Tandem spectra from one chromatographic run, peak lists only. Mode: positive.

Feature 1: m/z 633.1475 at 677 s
data = {135.081: 6, 167.058: 8, 170.055: 6, 186.885: 8, 207.020: 11, 208.029: 8, 225.042: 11, 225.063: 7, 227.042: 6, 275.195: 9, 277.209: 7, 287.137: 6, 292.873: 8, 297.168: 8, 298.923: 10, 299.057: 9, 299.083: 6, 300.068: 7, 301.079: 7, 301.100: 7, 307.014: 6, 342.034: 8, 355.073: 7, 357.069: 15, 359.024: 7, 361.034: 6, 371.104: 26, 373.094: 16, 431.095: 13, 477.279: 10, 505.807: 7, 596.146: 9, 617.387: 7, 629.397: 8, 629.918: 8, 633.147: 100}

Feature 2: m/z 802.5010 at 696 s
data = {89.061: 5, 91.063: 2, 130.971: 2, 133.085: 2, 134.087: 2, 155.074: 2, 175.081: 2, 177.130: 3, 184.081: 2, 185.162: 2, 199.097: 6, 215.967: 2, 232.079: 2, 233.188: 2, 243.120: 9, 250.003: 2, 257.037: 2, 259.098: 2, 271.153: 2, 278.216: 3, 287.139: 2, 332.178: 2, 361.227: 3, 375.192: 5, 479.257: 3, 507.283: 4, 595.328: 4, 675.211: 4, 729.403: 7, 743.422: 2, 762.400: 2, 798.525: 9, 798.565: 7, 799.509: 3, 799.554: 8, 802.502: 100}

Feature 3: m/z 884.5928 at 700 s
data = {89.061: 16, 121.063: 11, 131.068: 7, 133.062: 5, 133.086: 6, 134.070: 8, 147.074: 8, 148.087: 4, 149.085: 6, 150.072: 4, 165.092: 10, 175.085: 6, 210.875: 5, 229.117: 4, 233.186: 7, 243.111: 8, 265.160: 4, 277.211: 22, 279.149: 4, 507.280: 4, 534.378: 4, 567.290: 5, 600.982: 4, 618.748: 6, 630.772: 4, 639.431: 7, 685.391: 5, 713.444: 10, 714.444: 5, 734.546: 4, 755.451: 5, 824.055: 5, 867.560: 11, 868.570: 8, 880.541: 6, 884.597: 100}

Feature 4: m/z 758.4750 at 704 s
data = {89.060: 2, 155.068: 1, 171.064: 2, 175.133: 3, 243.113: 3, 245.134: 2, 257.141: 2, 259.121: 2, 273.135: 3, 287.142: 1, 315.181: 3, 331.174: 3, 331.246: 2, 332.169: 2, 369.824: 1, 375.201: 2, 420.237: 2, 435.220: 5, 479.238: 5, 498.652: 1, 507.283: 2, 523.280: 4, 524.281: 2, 551.286: 2, 613.508: 2, 685.353: 3, 701.405: 1, 713.476: 1, 754.523: 4, 754.880: 1, 755.284: 1, 755.514: 4, 756.245: 1, 756.296: 1, 756.449: 2, 758.474: 100}

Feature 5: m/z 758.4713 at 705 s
data = {89.058: 3, 141.043: 2, 155.068: 3, 165.085: 1, 171.061: 5, 177.115: 4, 199.090: 2, 223.133: 2, 227.124: 2, 232.089: 4, 233.187: 2, 236.194: 2, 243.121: 2, 244.163: 2, 271.159: 2, 288.149: 1, 331.177: 5, 347.165: 1, 360.239: 2, 419.225: 2, 435.195: 1, 435.222: 3, 463.251: 3, 476.339: 2, 523.272: 2, 525.209: 1, 552.856: 2, 583.434: 1, 685.372: 1, 686.389: 2, 687.373: 1, 754.518: 7, 755.530: 3, 755.839: 2, 756.546: 2, 758.473: 100}

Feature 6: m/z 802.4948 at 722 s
data = {113.123: 2, 136.084: 2, 166.104: 2, 172.070: 2, 176.063: 2, 186.088: 2, 199.096: 2, 202.083: 2, 215.085: 5, 218.074: 1, 222.979: 2, 227.129: 2, 233.151: 2, 277.210: 1, 279.162: 3, 287.150: 2, 303.160: 2, 311.306: 2, 315.173: 2, 326.073: 2, 327.800: 2, 347.164: 2, 375.199: 3, 435.211: 2, 464.229: 2, 551.313: 3, 595.328: 2, 647.385: 2, 666.120: 2, 670.414: 2, 690.482: 2, 729.408: 2, 781.520: 2, 798.546: 13, 799.526: 4, 802.500: 100}

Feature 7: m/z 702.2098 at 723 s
data = {89.057: 26, 147.086: 12, 149.041: 18, 167.053: 16, 207.032: 36, 217.074: 13, 223.062: 16, 225.041: 28, 233.186: 15, 250.966: 14, 266.996: 22, 270.981: 13, 275.226: 12, 281.053: 18, 283.026: 24, 285.007: 50, 286.016: 20, 287.003: 13, 297.083: 14, 298.082: 13, 299.061: 56, 300.064: 20, 315.088: 14, 325.922: 12, 342.007: 14, 355.066: 53, 356.078: 43, 359.032: 19, 360.027: 17, 371.100: 69, 373.094: 24, 429.086: 39, 431.097: 14, 445.119: 100, 519.083: 12, 519.146: 12}

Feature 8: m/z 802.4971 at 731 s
data = {119.082: 2, 147.079: 2, 149.131: 2, 163.074: 2, 165.083: 2, 174.053: 2, 183.103: 2, 188.063: 3, 199.103: 2, 211.018: 2, 229.106: 2, 233.181: 3, 234.083: 2, 265.160: 2, 271.141: 2, 287.147: 6, 311.257: 2, 331.172: 3, 375.185: 3, 419.218: 7, 421.227: 3, 463.241: 7, 464.255: 2, 479.242: 5, 537.336: 2, 551.286: 3, 553.290: 3, 567.291: 3, 669.362: 2, 729.407: 6, 781.484: 3, 782.521: 3, 798.544: 13, 799.539: 7, 800.526: 3, 802.499: 100}

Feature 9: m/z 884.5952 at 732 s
data = {87.042: 9, 88.052: 4, 89.058: 19, 122.065: 4, 133.086: 26, 134.088: 5, 149.095: 4, 193.120: 5, 209.117: 4, 215.087: 5, 233.190: 24, 248.247: 4, 260.216: 5, 273.157: 5, 276.113: 4, 277.217: 7, 289.153: 4, 303.166: 4, 309.215: 4, 364.763: 6, 373.183: 5, 374.266: 4, 431.041: 5, 464.880: 4, 508.835: 4, 515.301: 5, 642.301: 6, 660.617: 5, 670.683: 4, 713.438: 29, 714.442: 7, 715.454: 4, 867.580: 8, 868.573: 8, 882.515: 6, 884.591: 100}

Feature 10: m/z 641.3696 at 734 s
data = {80.954: 3, 155.035: 2, 155.113: 6, 161.131: 2, 186.135: 2, 218.913: 2, 278.829: 3, 284.835: 2, 300.809: 4, 317.114: 3, 319.133: 2, 320.859: 4, 323.252: 1, 333.184: 2, 346.780: 2, 352.247: 2, 377.020: 3, 389.182: 2, 397.729: 2, 441.308: 2, 491.842: 3, 527.237: 4, 546.576: 2, 567.398: 2, 581.322: 3, 592.254: 2, 607.476: 3, 608.390: 2, 619.495: 2, 625.378: 3, 634.602: 2, 638.373: 3, 639.372: 11, 641.371: 100}

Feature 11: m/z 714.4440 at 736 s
data = {183.093: 2, 199.093: 2, 215.086: 4, 271.145: 2, 287.145: 3, 303.138: 1, 331.164: 2, 375.196: 4, 435.215: 2, 479.241: 2, 641.344: 3, 710.500: 3, 711.500: 3, 714.443: 100}

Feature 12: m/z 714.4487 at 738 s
data = {133.089: 2, 155.067: 3, 171.065: 1, 199.095: 4, 215.083: 3, 233.192: 2, 234.198: 1, 244.120: 1, 271.154: 2, 277.214: 2, 287.144: 4, 331.170: 1, 359.208: 2, 375.198: 2, 391.172: 2, 463.249: 2, 641.342: 2, 642.354: 2, 710.494: 2, 711.496: 2, 714.445: 100}

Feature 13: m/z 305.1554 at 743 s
data = {90.977: 6, 208.165: 5, 232.863: 10, 303.130: 12, 305.153: 100}

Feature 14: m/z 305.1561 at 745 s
data = {101.066: 11, 167.107: 13, 184.885: 12, 212.240: 5, 232.074: 5, 238.896: 7, 256.998: 10, 303.128: 9, 305.155: 100}

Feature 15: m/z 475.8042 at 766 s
data = {89.056: 60, 113.130: 33, 121.064: 33, 131.066: 27, 144.074: 23, 155.066: 32, 165.093: 40, 204.107: 41, 210.119: 23, 219.117: 30, 221.136: 34, 233.182: 27, 254.145: 26, 273.040: 27, 319.234: 23, 326.212: 31, 389.204: 34, 408.750: 74, 411.097: 23, 411.232: 96, 411.722: 28, 417.224: 30, 419.274: 28, 437.249: 24, 452.237: 40, 459.290: 100, 460.297: 62, 464.255: 27, 464.809: 33, 465.314: 36, 467.284: 92, 467.795: 56, 468.324: 44, 473.326: 39, 475.806: 98}

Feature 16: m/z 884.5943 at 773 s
data = {87.039: 5, 89.058: 17, 90.064: 3, 95.051: 3, 121.064: 7, 123.082: 3, 133.084: 22, 147.078: 8, 171.065: 4, 175.093: 3, 177.116: 11, 220.186: 4, 233.194: 7, 234.194: 4, 259.206: 5, 262.105: 4, 265.163: 4, 277.211: 14, 279.153: 3, 287.128: 4, 303.097: 3, 332.175: 3, 385.107: 3, 479.288: 3, 518.219: 5, 625.381: 3, 627.003: 4, 713.443: 39, 713.513: 5, 714.455: 18, 715.455: 8, 757.460: 10, 868.553: 6, 880.603: 4, 882.653: 5, 884.591: 100}

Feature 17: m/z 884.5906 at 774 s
data = {89.058: 23, 91.048: 4, 121.059: 8, 133.085: 6, 147.078: 8, 149.085: 3, 199.091: 3, 214.128: 4, 217.089: 4, 231.807: 4, 233.189: 25, 243.109: 3, 253.143: 3, 255.182: 4, 259.202: 6, 261.223: 4, 277.215: 16, 312.294: 3, 317.201: 4, 485.313: 5, 495.706: 6, 514.604: 4, 541.367: 3, 581.370: 5, 607.240: 4, 608.392: 3, 610.363: 4, 643.215: 5, 713.438: 43, 714.446: 19, 715.354: 3, 715.457: 7, 757.478: 4, 867.553: 8, 880.609: 4, 884.595: 100}

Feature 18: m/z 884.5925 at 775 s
data = {89.057: 27, 105.051: 5, 115.056: 6, 121.063: 9, 133.085: 27, 154.973: 4, 165.092: 5, 175.092: 4, 177.115: 10, 209.116: 14, 221.138: 5, 231.170: 8, 233.190: 10, 234.191: 5, 243.035: 5, 259.207: 9, 277.070: 6, 277.220: 16, 278.209: 5, 304.185: 6, 309.187: 6, 327.200: 6, 567.311: 13, 573.483: 5, 581.404: 6, 661.954: 5, 708.576: 6, 713.434: 66, 714.452: 32, 715.391: 6, 715.429: 5, 715.465: 6, 756.444: 5, 799.488: 5, 867.563: 6, 884.590: 100}

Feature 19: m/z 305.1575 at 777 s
data = {80.949: 6, 289.135: 7, 303.137: 17, 305.156: 100}

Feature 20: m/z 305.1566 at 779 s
data = {90.975: 7, 169.084: 3, 212.232: 4, 271.948: 4, 303.131: 17, 303.151: 16, 305.158: 100}

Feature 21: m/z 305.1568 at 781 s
data = {303.144: 12, 305.156: 100}

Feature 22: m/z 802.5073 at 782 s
data = {90.064: 2, 155.074: 2, 171.067: 2, 183.101: 2, 199.089: 2, 200.104: 2, 230.107: 2, 235.028: 2, 243.120: 2, 259.069: 2, 262.107: 2, 271.148: 2, 276.129: 2, 277.218: 2, 287.146: 2, 315.179: 2, 332.176: 2, 375.194: 3, 376.209: 5, 391.188: 2, 465.250: 2, 508.274: 3, 567.300: 5, 568.305: 2, 569.303: 2, 579.326: 2, 631.492: 2, 669.413: 3, 713.453: 2, 729.397: 2, 780.172: 2, 798.548: 15, 799.483: 2, 799.520: 2, 800.736: 2, 802.499: 100}

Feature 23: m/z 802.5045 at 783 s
data = {83.011: 2, 127.034: 3, 133.081: 2, 139.074: 2, 155.071: 3, 165.084: 3, 177.123: 2, 209.107: 2, 215.096: 3, 227.194: 2, 229.138: 2, 234.193: 4, 243.122: 5, 259.115: 2, 265.139: 2, 271.146: 4, 287.142: 3, 315.176: 2, 331.181: 2, 375.200: 3, 391.188: 2, 450.962: 2, 551.305: 4, 552.305: 2, 567.301: 3, 669.417: 4, 704.394: 2, 729.417: 4, 782.508: 2, 798.504: 2, 798.548: 6, 799.483: 3, 799.541: 8, 800.487: 2, 800.884: 2, 802.501: 100}

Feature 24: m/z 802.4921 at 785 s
data = {89.058: 2, 107.072: 2, 171.062: 4, 199.089: 3, 200.092: 2, 214.122: 2, 215.086: 2, 227.132: 2, 232.079: 2, 233.186: 2, 243.113: 1, 273.127: 2, 275.109: 2, 277.212: 2, 287.148: 2, 288.145: 3, 290.058: 1, 308.816: 2, 331.169: 2, 335.240: 2, 375.192: 1, 391.186: 2, 407.267: 2, 419.221: 2, 479.243: 4, 551.296: 3, 567.300: 2, 629.977: 2, 713.431: 2, 729.396: 2, 798.543: 12, 799.531: 4, 799.592: 2, 800.481: 2, 800.532: 2, 802.495: 100}

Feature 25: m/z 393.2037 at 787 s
data = {168.038: 6, 182.887: 3, 195.118: 9, 226.930: 5, 255.938: 8, 260.887: 5, 319.133: 4, 391.188: 11, 393.205: 100}

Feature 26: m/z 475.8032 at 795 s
data = {89.055: 48, 121.064: 23, 133.083: 27, 149.069: 17, 150.065: 18, 177.110: 36, 196.143: 20, 210.117: 35, 254.138: 25, 261.087: 19, 262.902: 19, 268.994: 19, 269.078: 25, 271.153: 21, 277.214: 19, 282.184: 32, 298.161: 35, 315.189: 25, 323.727: 17, 326.204: 29, 353.225: 38, 390.245: 20, 408.747: 45, 411.223: 86, 428.327: 19, 452.221: 25, 464.807: 81, 465.314: 39, 467.289: 100, 467.793: 25, 468.291: 19, 468.789: 25, 475.805: 26}

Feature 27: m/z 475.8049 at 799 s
data = {89.059: 25, 113.130: 22, 131.069: 15, 133.086: 41, 165.092: 15, 177.111: 23, 188.105: 19, 234.194: 15, 254.140: 14, 277.218: 16, 311.124: 12, 345.736: 13, 408.753: 18, 409.762: 16, 411.226: 94, 449.286: 18, 450.286: 17, 452.315: 13, 453.789: 27, 456.270: 25, 459.282: 40, 464.812: 63, 465.325: 28, 465.827: 13, 467.284: 63, 467.792: 48, 468.295: 21, 473.322: 51, 473.826: 17, 475.802: 100}

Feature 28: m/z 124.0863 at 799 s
data = {123.087: 18, 123.963: 14, 124.047: 5, 124.087: 100}

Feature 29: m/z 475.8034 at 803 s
data = {89.056: 79, 102.067: 81, 121.062: 69, 122.066: 50, 123.010: 39, 133.082: 69, 147.078: 63, 175.089: 31, 177.113: 64, 188.103: 49, 217.177: 31, 233.196: 54, 234.199: 50, 244.156: 41, 277.206: 50, 304.988: 39, 326.199: 41, 331.165: 31, 365.293: 33, 385.341: 33, 389.274: 44, 409.247: 37, 411.221: 47, 419.217: 34, 441.850: 31, 451.220: 57, 459.283: 100, 460.286: 41, 464.803: 69, 464.835: 47, 466.807: 33, 467.265: 46, 468.295: 47, 472.767: 33, 473.140: 39, 473.335: 61}

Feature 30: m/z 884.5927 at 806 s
data = {81.065: 5, 85.097: 6, 89.060: 13, 121.059: 10, 133.086: 31, 134.083: 4, 135.076: 7, 149.093: 7, 163.111: 4, 165.093: 8, 175.100: 5, 195.125: 8, 220.947: 6, 221.135: 9, 233.189: 21, 234.194: 6, 277.219: 32, 284.819: 6, 369.801: 5, 494.301: 5, 511.204: 6, 517.281: 6, 581.347: 5, 581.383: 5, 713.446: 71, 713.821: 5, 714.402: 14, 714.451: 38, 715.439: 14, 716.450: 13, 717.472: 5, 758.449: 11, 773.443: 6, 867.551: 10, 868.584: 5, 884.603: 100}

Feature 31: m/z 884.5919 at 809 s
data = {89.058: 21, 113.065: 6, 119.043: 6, 121.066: 13, 129.044: 7, 133.086: 19, 145.072: 6, 147.073: 6, 149.096: 11, 165.091: 5, 171.069: 9, 177.113: 7, 199.091: 6, 216.928: 5, 232.087: 6, 233.193: 26, 277.215: 33, 278.218: 11, 313.161: 5, 361.222: 6, 463.251: 8, 547.125: 5, 611.335: 7, 625.396: 7, 653.539: 7, 669.428: 10, 713.239: 6, 713.439: 100, 714.461: 39, 715.435: 15, 716.451: 8, 757.427: 9, 787.449: 8, 867.539: 13, 881.604: 5, 884.599: 79}

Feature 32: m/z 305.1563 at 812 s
data = {80.945: 6, 89.058: 5, 90.974: 4, 168.038: 4, 212.246: 5, 303.143: 13, 305.156: 100}

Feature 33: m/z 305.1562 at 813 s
data = {212.237: 6, 303.114: 4, 303.144: 14, 305.156: 100}

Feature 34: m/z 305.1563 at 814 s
data = {80.944: 4, 90.974: 12, 162.903: 8, 168.042: 9, 303.144: 26, 305.156: 100}

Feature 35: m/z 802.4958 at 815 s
data = {133.085: 5, 171.055: 2, 183.096: 2, 199.095: 3, 215.089: 4, 232.088: 2, 234.196: 2, 243.117: 7, 259.113: 3, 278.225: 2, 287.148: 2, 306.136: 2, 331.171: 3, 375.200: 2, 376.215: 2, 391.189: 2, 463.255: 2, 464.277: 2, 479.240: 2, 481.254: 2, 482.256: 2, 523.273: 5, 551.298: 3, 552.305: 2, 567.308: 2, 580.839: 2, 595.316: 3, 669.418: 4, 669.475: 2, 689.359: 2, 729.397: 3, 798.543: 8, 799.473: 2, 799.530: 5, 800.433: 2, 802.499: 100}

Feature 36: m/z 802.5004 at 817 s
data = {133.087: 3, 147.009: 1, 166.095: 2, 173.040: 1, 177.105: 2, 199.095: 3, 215.089: 2, 232.087: 3, 246.101: 2, 271.164: 2, 277.211: 2, 287.142: 4, 317.163: 1, 347.165: 2, 375.201: 5, 391.190: 2, 435.214: 2, 463.242: 4, 464.246: 2, 479.239: 2, 523.276: 2, 524.282: 1, 551.296: 4, 563.983: 1, 567.308: 2, 597.327: 1, 669.414: 3, 687.990: 1, 729.395: 3, 730.416: 2, 755.421: 2, 797.783: 1, 798.556: 6, 799.515: 2, 799.575: 2, 802.497: 100}

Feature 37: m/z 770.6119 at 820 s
data = {89.057: 6, 121.062: 5, 133.081: 7, 233.187: 7, 277.212: 8, 283.263: 100, 283.355: 6, 284.267: 22, 415.341: 7, 713.439: 9, 767.396: 5, 770.612: 53}

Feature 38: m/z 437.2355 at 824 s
data = {162.995: 6, 182.954: 5, 201.161: 5, 268.102: 7, 270.972: 5, 315.174: 5, 320.857: 9, 350.912: 5, 364.880: 4, 393.319: 11, 434.751: 27, 435.268: 11, 437.237: 100}

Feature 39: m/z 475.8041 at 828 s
data = {89.058: 100, 92.088: 28, 113.132: 19, 121.063: 38, 125.023: 19, 133.081: 27, 155.070: 20, 165.088: 29, 188.107: 40, 217.092: 21, 221.147: 22, 233.182: 18, 241.127: 20, 243.118: 20, 253.144: 20, 266.901: 29, 268.960: 24, 277.210: 29, 298.167: 27, 304.192: 18, 326.206: 22, 379.833: 24, 400.243: 30, 408.760: 23, 409.756: 23, 411.232: 44, 411.732: 24, 415.253: 22, 451.226: 19, 459.257: 23, 459.282: 31, 467.287: 69, 468.293: 20, 472.758: 21, 473.308: 22, 475.799: 23}

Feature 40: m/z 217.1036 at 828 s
data = {173.980: 6, 217.104: 100}

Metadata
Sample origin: Citrus sinensis
Acquired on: maXis 4G
Material: leaf
Extract: ethanol (100%)
Project: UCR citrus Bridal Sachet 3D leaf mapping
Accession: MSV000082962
